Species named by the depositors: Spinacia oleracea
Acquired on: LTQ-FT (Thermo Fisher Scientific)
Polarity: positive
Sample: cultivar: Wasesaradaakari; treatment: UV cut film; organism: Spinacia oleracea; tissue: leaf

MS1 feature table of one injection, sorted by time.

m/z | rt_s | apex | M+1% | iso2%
691.077 | 3028 | 2.2e4 | - | -
552.867 | 3028 | 1.8e4 | - | -
614.302 | 3028 | 1.8e4 | - | -
789.804 | 3028 | 1.8e4 | - | -
425.284 | 3028 | 1.3e4 | - | -
1382.135 | 3028 | 1.3e4 | - | -
502.607 | 3028 | 1.2e4 | - | -
607.266 | 3028 | 1.2e4 | 50 | -
726.361 | 3028 | 9.3e3 | - | -
897.776 | 3029 | 1.6e4 | - | -
394.909 | 3029 | 1.3e4 | - | -
740.525 | 3029 | 1.1e4 | 73 | -
469.354 | 3029 | 8.9e3 | - | -
879.746 | 3031 | 1.3e4 | 55 | 22
490.426 | 3031 | 1.3e4 | - | -
203.098 | 3031 | 1.2e4 | 24 | -
666.605 | 3031 | 8.7e3 | 45 | -
502.602 | 3031 | 8.6e3 | - | -
350.117 | 3033 | 2.4e4 | - | -
614.293 | 3033 | 2.2e4 | - | -
1253.535 | 3033 | 1.6e4 | 76 | -
311.995 | 3033 | 1.5e4 | - | -
618.430 | 3033 | 1.3e4 | - | -
460.726 | 3033 | 1.3e4 | - | -
1327.898 | 3033 | 1.1e4 | - | -
643.589 | 3033 | 1.1e4 | - | -
304.640 | 3033 | 1.0e4 | 21 | -
189.017 | 3033 | 1.0e4 | - | -
368.581 | 3033 | 9.7e3 | - | -
378.030 | 3033 | 9.6e3 | - | -
1094.859 | 3033 | 8.7e3 | 67 | -
771.574 | 3033 | 8.6e3 | - | -
188.019 | 3033 | 8.4e3 | - | -
614.276 | 3034 | 1.9e4 | - | -
691.059 | 3034 | 1.9e4 | - | -
732.556 | 3034 | 1.7e4 | 49 | -
789.784 | 3034 | 1.4e4 | - | -
552.851 | 3034 | 1.3e4 | - | -
601.427 | 3034 | 1.2e4 | 52 | -
394.895 | 3034 | 1.1e4 | - | -
460.711 | 3034 | 1.0e4 | - | -
617.422 | 3034 | 8.6e3 | - | -
376.033 | 3034 | 8.1e3 | - | -
469.355 | 3036 | 8.6e3 | 47 | -
702.216 | 3038 | 2.7e4 | 51 | -
1105.714 | 3038 | 1.2e4 | - | -
716.231 | 3038 | 1.2e4 | 48 | -
425.289 | 3038 | 1.1e4 | - | -
667.178 | 3040 | 1.2e4 | 50 | 42
552.873 | 3045 | 1.6e4 | - | -
704.212 | 3045 | 9.7e3 | 46 | -
236.184 | 3047 | 2.6e4 | - | -
394.914 | 3047 | 1.3e4 | - | -
490.426 | 3047 | 1.2e4 | - | -
425.293 | 3047 | 1.2e4 | - | -
460.732 | 3047 | 1.1e4 | - | -
541.282 | 3047 | 1.1e4 | - | -
615.500 | 3048 | 1.9e4 | - | -
795.585 | 3050 | 1.3e4 | - | -
777.554 | 3050 | 1.1e4 | - | -
1105.696 | 3050 | 9.9e3 | - | -
1385.831 | 3052 | 1.2e4 | 82 | -
794.581 | 3055 | 2.7e4 | - | -
350.117 | 3055 | 2.3e4 | - | -
614.308 | 3055 | 1.3e4 | - | -
799.536 | 3057 | 8.0e3 | 64 | -
616.503 | 3059 | 8.9e3 | - | -
614.279 | 3062 | 1.9e4 | - | -
502.594 | 3062 | 1.1e4 | - | -
1105.676 | 3064 | 1.5e4 | - | -
460.715 | 3064 | 9.1e3 | - | -
601.427 | 3066 | 2.4e4 | 48 | -
618.430 | 3066 | 1.8e4 | - | -
691.049 | 3066 | 1.4e4 | - | -
614.268 | 3066 | 1.3e4 | - | -
552.844 | 3066 | 1.1e4 | - | -
617.421 | 3068 | 1.6e4 | - | -
655.278 | 3068 | 1.2e4 | - | -
394.896 | 3068 | 1.1e4 | - | -
460.708 | 3068 | 1.0e4 | - | -
425.272 | 3068 | 1.0e4 | - | -
599.411 | 3070 | 1.2e4 | 25 | -
236.184 | 3073 | 2.6e4 | - | -
552.852 | 3073 | 1.4e4 | - | -
502.601 | 3075 | 9.8e3 | - | -
394.900 | 3077 | 1.2e4 | - | -
1083.689 | 3077 | 1.0e4 | - | -
1102.641 | 3079 | 1.4e4 | 90 | -
425.277 | 3079 | 1.0e4 | - | -
789.785 | 3080 | 1.5e4 | - | -
632.407 | 3080 | 1.0e4 | 53 | -
773.266 | 3080 | 9.3e3 | - | -
691.075 | 3082 | 1.7e4 | - | -
552.863 | 3082 | 1.4e4 | - | -
789.804 | 3082 | 1.1e4 | - | -
716.569 | 3082 | 9.2e3 | - | -
568.446 | 3084 | 1.2e4 | - | -
394.904 | 3084 | 1.0e4 | - | -
1193.730 | 3086 | 2.9e4 | 90 | 34
1193.019 | 3086 | 1.4e4 | 44 | -
